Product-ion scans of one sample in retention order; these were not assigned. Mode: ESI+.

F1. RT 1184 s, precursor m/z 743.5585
631.4811:5;
451.2863:5;
371.9151:4;
348.1719:5;
242.7323:4;
240.9254:5;
228.0055:4;
227.9838:6;
185.0762:8;
184.0731:100;
124.9997:16;
87.1002:4;
86.0971:23;
81.0709:5;
69.0707:5;
60.0817:5;
55.9572:4

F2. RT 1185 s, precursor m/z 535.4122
415.7278:63;
295.7623:58;
186.9614:55;
56.9829:47;
55.0188:100

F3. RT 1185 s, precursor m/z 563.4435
518.4656:46;
308.0809:30;
229.2783:27;
209.1172:100;
181.8001:26;
109.1014:36;
95.0863:36;
83.0860:38;
81.0708:29;
69.9233:28;
69.0707:30;
57.0708:59

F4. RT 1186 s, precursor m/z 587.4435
499.8444:93;
379.2669:78;
143.9904:77;
120.0278:100;
113.0440:73;
84.9105:76;
58.9148:69

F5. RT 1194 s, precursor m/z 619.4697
458.0939:89;
400.3355:95;
266.1893:100;
251.1240:86;
221.2120:86;
154.8181:84;
116.1365:83;
65.9693:76;
57.9391:78;
55.0293:96

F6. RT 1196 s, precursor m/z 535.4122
518.3120:53;
337.7472:54;
261.1444:57;
216.1838:53;
167.0679:85;
153.1410:54;
108.1445:48;
95.0865:73;
81.0704:51;
70.0912:40;
57.0708:100;
51.0701:40

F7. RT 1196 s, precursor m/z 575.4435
528.8837:100;
102.0620:96;
80.9371:87;
72.0129:86;
61.0731:87

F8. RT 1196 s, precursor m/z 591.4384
588.0435:65;
506.0039:54;
321.6944:55;
226.9484:44;
223.0948:59;
147.1019:50;
98.0068:53;
69.0707:100

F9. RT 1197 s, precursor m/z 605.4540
324.1083:40;
139.1163:32;
104.0337:34;
95.0858:100;
86.8831:34;
83.0862:61;
81.0704:82;
73.0294:34;
71.0862:39;
69.0706:62;
57.0706:46;
55.0551:40

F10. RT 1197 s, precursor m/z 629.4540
614.8320:49;
373.2829:100;
230.1833:42

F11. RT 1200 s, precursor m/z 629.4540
540.7335:29;
373.2817:100;
266.0779:29;
87.0445:29

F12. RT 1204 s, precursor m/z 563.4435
325.2202:48;
209.1168:87;
181.7960:50;
181.0511:48;
134.0325:48;
109.0166:43;
104.9045:43;
97.0458:44;
96.9209:53;
91.0575:49;
88.9529:42;
83.0865:61;
69.0704:52;
59.0186:55;
57.0706:100

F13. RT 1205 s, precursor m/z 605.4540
465.2250:36;
287.1422:32;
119.0308:31;
109.1013:71;
97.1014:59;
95.0859:88;
83.9929:39;
83.0861:62;
81.0708:43;
69.0707:100;
67.0551:57;
57.0708:86;
55.0551:62

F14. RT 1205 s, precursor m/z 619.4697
528.0451:87;
412.2292:88;
400.9300:100;
115.0571:79;
77.8807:86

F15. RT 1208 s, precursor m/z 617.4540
467.6767:46;
456.0809:51;
249.1091:100;
109.1017:52;
81.0705:48;
69.0706:46

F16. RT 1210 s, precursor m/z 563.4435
511.9249:50;
418.9970:47;
209.1172:100;
86.0682:41;
83.0860:50;
57.0708:80;
53.0336:42

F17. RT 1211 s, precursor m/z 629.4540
523.8141:94;
406.8073:100;
90.0788:98;
86.8964:82;
50.9829:92

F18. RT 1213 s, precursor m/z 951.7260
921.5058:44;
728.2391:42;
625.5189:39;
594.2704:37;
573.5898:34;
146.9816:98;
139.0204:28;
86.0971:100

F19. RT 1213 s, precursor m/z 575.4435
390.7058:65;
185.9947:65;
109.1016:69;
104.1415:62;
95.0862:100;
92.1239:66;
69.0706:78;
67.0551:83

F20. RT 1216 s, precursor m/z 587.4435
554.3030:86;
389.3079:100;
207.7873:88;
120.9470:89;
75.8793:83

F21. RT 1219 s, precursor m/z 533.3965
320.8922:20;
316.8470:24;
263.1648:100;
152.1194:20;
143.0160:26;
111.0879:23;
104.8962:19;
95.9592:17;
89.0603:29;
59.0187:20;
57.0708:42;
55.0186:56

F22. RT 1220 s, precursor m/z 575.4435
377.7656:49;
166.1607:51;
147.1165:77;
121.1020:43;
95.0859:73;
83.0858:60;
81.0704:78;
67.0549:100;
57.0708:54

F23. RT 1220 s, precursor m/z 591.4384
401.6825:46;
396.2583:47;
393.0275:53;
127.0731:38;
122.8583:42;
95.0859:100;
89.0604:52;
71.0863:64;
69.0706:56;
67.0548:55;
57.0706:83;
55.0553:47

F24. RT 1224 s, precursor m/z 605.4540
421.7724:38;
237.1102:100;
109.1014:43;
95.0859:49;
81.0708:38;
73.1014:35;
69.0706:78;
57.0708:51

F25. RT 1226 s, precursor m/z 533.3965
433.1556:35;
418.9799:28;
345.2200:29;
344.0732:34;
263.1639:100;
220.2408:26;
143.0159:39;
89.0060:33;
57.0707:29;
55.0186:64

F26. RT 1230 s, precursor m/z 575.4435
497.7733:55;
135.1155:47;
95.0858:81;
81.0706:82;
71.0725:42;
67.0550:51;
57.0707:100;
55.0328:45

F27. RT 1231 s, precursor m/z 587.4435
341.8541:54;
243.8461:51;
219.0993:100;
192.9706:49;
156.9635:47;
143.8349:48;
123.9073:43;
65.0143:57

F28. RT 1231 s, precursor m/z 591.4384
508.6673:6;
141.4215:5;
111.5019:5;
97.7090:16;
97.7025:12;
95.0857:7;
89.1884:6;
81.0708:6;
78.3930:6;
71.3311:100;
61.6731:5;
58.2828:5;
55.2409:5

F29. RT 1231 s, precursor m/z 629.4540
427.5856:6;
373.2780:7;
221.8178:5;
175.7798:5;
134.6379:5;
97.7082:16;
71.3010:100

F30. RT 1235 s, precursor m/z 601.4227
449.4281:86;
329.8151:100;
264.7210:74;
166.0102:81;
141.1618:74;
69.9186:74

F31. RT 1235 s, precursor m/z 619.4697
401.4075:7;
339.0266:6;
267.6277:7;
260.8792:6;
193.6675:7;
133.5336:6;
97.7057:28;
97.2130:6;
71.4110:6;
71.3026:100;
71.2983:17;
61.3511:5;
58.7424:5;
50.5226:5

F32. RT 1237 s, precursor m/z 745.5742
185.0765:7;
184.0731:100;
124.9998:17;
86.0970:27;
60.0816:6

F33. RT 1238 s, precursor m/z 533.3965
339.1827:36;
263.1638:100;
233.1386:44;
143.0160:46;
107.0496:40;
77.9487:35;
57.0708:40;
55.0187:73

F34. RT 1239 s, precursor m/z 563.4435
424.3302:58;
195.1002:87;
127.1462:55;
108.9645:60;
95.0859:100;
69.0706:81;
57.0708:93

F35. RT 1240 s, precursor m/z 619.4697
435.5738:6;
400.8277:6;
182.7372:6;
176.2139:6;
115.7546:7;
98.2342:6;
97.7083:18;
97.7017:13;
77.2324:5;
71.3001:100;
57.8029:6

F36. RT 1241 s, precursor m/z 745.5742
185.0771:7;
184.0731:100;
124.9998:17;
86.0970:29;
60.0816:5

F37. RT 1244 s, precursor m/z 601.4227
449.4659:55;
441.8643:66;
219.1325:55;
89.0595:55;
71.0863:56;
57.0707:100

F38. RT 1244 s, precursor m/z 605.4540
406.3393:51;
293.3405:52;
237.1096:56;
233.8631:47;
109.1014:94;
81.0703:63;
73.0294:58;
71.0863:58;
69.0706:100;
67.0547:46;
62.0242:50;
60.0625:49;
50.9388:47

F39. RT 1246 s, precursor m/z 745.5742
377.2264:3;
376.2186:2;
227.7787:4;
185.0772:8;
184.0731:100;
124.9998:15;
104.1075:2;
95.0858:2;
87.1000:2;
86.0969:28;
81.0705:3;
71.0738:2;
69.0706:2;
60.0816:6

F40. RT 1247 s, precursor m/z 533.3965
521.9114:31;
444.7777:29;
398.9341:33;
263.1642:100;
225.9473:27;
143.0155:38;
89.0062:39;
65.8972:32;
64.9617:27;
57.0707:43;
55.0187:79;
53.0087:30

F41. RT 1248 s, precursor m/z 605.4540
595.2905:56;
507.2481:63;
237.1103:100;
201.9504:60;
162.8926:56;
109.1012:88;
69.0706:83;
57.0708:93

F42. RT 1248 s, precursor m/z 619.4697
558.7220:100;
251.1277:94;
149.9877:97;
84.9292:89;
77.9676:86;
53.9460:91

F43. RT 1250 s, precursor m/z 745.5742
499.8102:3;
395.3530:3;
377.2247:7;
302.1493:3;
227.7923:6;
217.0716:3;
185.0769:10;
184.0731:100;
125.0000:15;
122.8457:3;
109.1018:4;
105.1197:3;
104.1068:4;
87.1001:3;
86.0970:27;
81.0703:4;
69.8956:3;
60.0817:4

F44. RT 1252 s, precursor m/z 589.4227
395.0174:79;
365.9521:79;
215.1615:77;
143.8502:85;
95.0855:100

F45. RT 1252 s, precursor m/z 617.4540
343.7170:39;
259.1215:33;
173.8621:33;
132.8290:35;
121.1013:49;
95.0859:100;
83.0980:31;
83.0861:57;
81.0704:91;
69.0706:97;
67.0548:56;
55.0550:63

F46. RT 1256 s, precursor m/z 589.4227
429.1129:20;
319.1535:75;
221.1151:39;
193.0127:100;
109.1013:23;
57.0708:20

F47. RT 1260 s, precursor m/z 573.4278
550.1166:56;
418.8642:53;
264.9777:52;
247.1669:52;
95.0859:100;
87.9507:56;
85.1017:52;
71.0864:65;
50.9598:51

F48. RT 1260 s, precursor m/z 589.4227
221.1140:95;
193.0123:100;
118.9562:85

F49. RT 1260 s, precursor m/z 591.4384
573.4589:76;
87.0445:84;
74.9079:61;
67.0548:84;
57.0708:100

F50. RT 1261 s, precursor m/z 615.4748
181.8855:68;
141.0245:56;
89.0603:100

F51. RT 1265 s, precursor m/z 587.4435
396.1547:7;
303.0833:6;
265.6580:6;
97.7086:10;
97.7025:11;
72.1162:5;
71.3449:100;
57.0708:5;
56.1969:5

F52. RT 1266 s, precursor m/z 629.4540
483.2995:90;
202.0358:93;
71.0532:92;
57.9317:100;
53.0136:81

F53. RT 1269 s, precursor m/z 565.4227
463.7617:28;
337.6754:28;
332.8111:31;
196.1032:52;
195.0994:100;
143.0506:27;
138.8564:31;
117.9945:26;
110.9679:25;
95.0859:36;
73.0215:26;
57.0708:38

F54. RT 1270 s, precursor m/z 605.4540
543.5944:27;
517.4598:100;
388.4696:28;
265.1786:43;
237.1092:68;
103.8683:33;
95.0858:32;
57.0708:99

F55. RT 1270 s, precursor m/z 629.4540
564.7562:100;
352.8262:87;
94.0150:91;
78.0734:74

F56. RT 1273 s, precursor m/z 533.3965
263.1640:18;
189.0086:8;
179.1065:29;
121.0005:8;
57.0707:100;
55.0186:15

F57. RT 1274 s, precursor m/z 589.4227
439.0082:95;
222.1243:97;
201.2344:88;
179.7896:100;
96.0261:99

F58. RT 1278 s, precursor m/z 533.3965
375.6920:7;
365.1022:7;
359.3239:7;
263.1640:9;
200.8342:7;
179.1063:40;
107.0495:10;
57.0707:100;
50.9158:7

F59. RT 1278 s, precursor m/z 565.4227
563.5761:86;
318.9875:89;
253.9097:93;
140.0953:85;
129.0990:78;
107.9932:77;
89.0602:100;
55.8922:67

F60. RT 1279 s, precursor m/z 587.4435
491.4032:100;
411.6595:63;
210.1491:75;
210.0327:61;
103.8779:59;
57.0707:71

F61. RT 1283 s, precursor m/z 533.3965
304.2635:19;
263.1633:33;
179.1055:26;
143.8477:19;
143.0156:18;
95.9440:16;
57.0707:100;
55.0187:24

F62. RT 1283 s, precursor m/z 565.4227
433.3535:33;
314.0437:27;
310.3088:72;
282.2794:100;
279.9536:28;
265.1041:30;
248.0181:35;
191.0002:36;
171.1226:31;
162.9084:32;
85.1016:38;
74.9816:36;
57.0707:28

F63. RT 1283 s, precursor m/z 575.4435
471.6534:54;
367.0273:54;
228.9766:55;
225.1350:51;
154.0869:50;
134.8676:53;
109.1014:64;
95.0860:100;
81.0706:70;
69.0707:61;
67.0551:54;
57.0706:69

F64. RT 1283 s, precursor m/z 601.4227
257.2959:30;
139.0720:34;
95.0859:100;
92.1111:29;
83.0859:35;
81.0704:55;
67.0550:43;
57.0708:43;
55.0552:34

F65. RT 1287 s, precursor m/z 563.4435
287.7047:40;
209.1169:48;
195.0990:63;
159.0533:35;
143.1748:41;
117.0992:32;
95.0860:84;
83.0863:57;
81.0706:87;
69.0707:37;
67.0552:55;
57.0708:100;
55.0550:39

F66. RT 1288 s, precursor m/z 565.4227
327.3368:3;
310.3100:100;
309.3259:14;
299.3067:5;
282.2787:100;
281.2943:14;
61.0769:3;
57.0708:4

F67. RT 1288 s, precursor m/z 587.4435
260.8136:82;
136.0677:71;
109.1007:81;
101.0909:92;
95.0857:100;
55.9859:66

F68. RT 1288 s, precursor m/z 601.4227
554.4991:55;
282.1198:54;
239.8609:53;
216.9227:49;
216.8981:46;
190.9285:52;
129.0057:60;
95.0857:100;
89.0603:92;
81.0708:65;
76.1085:56;
57.0708:77

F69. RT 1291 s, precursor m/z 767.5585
700.4386:51;
387.2071:45;
276.1385:41;
227.2006:80;
184.0732:54;
136.9547:41;
109.1017:52;
104.1073:100;
86.0967:39;
81.0705:45;
57.0708:52

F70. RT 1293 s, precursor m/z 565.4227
327.3367:3;
310.3100:100;
309.3260:14;
299.3054:3;
282.2786:98;
281.2947:17;
95.0861:3;
71.0863:2;
61.0768:2;
57.0707:4

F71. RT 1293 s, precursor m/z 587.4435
459.3116:82;
384.9409:82;
336.8534:73;
229.0392:66;
95.0857:100;
90.0784:69;
88.9520:67;
52.9022:69

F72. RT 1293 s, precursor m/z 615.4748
322.0023:65;
278.1673:65;
95.0858:84;
89.0602:100;
84.9119:87;
71.0862:66;
57.0707:59

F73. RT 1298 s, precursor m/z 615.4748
473.3227:10;
353.1624:31;
335.1529:100;
327.2589:9;
207.1720:8;
160.9821:9;
106.8965:9;
102.0328:11;
93.0487:9;
85.1016:8;
84.9117:51

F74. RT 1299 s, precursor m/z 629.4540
348.6453:6;
216.9340:7;
145.2020:5;
97.7100:8;
97.7044:23;
89.9665:6;
79.9101:5;
71.3016:100;
71.2974:15;
61.7072:7;
54.4232:5

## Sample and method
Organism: Homo sapiens
Acquired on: Q Exactive Plus
Sample: extract: MTBE/methanol; material: blood plasma; clinical group: lean, no diabetes
Data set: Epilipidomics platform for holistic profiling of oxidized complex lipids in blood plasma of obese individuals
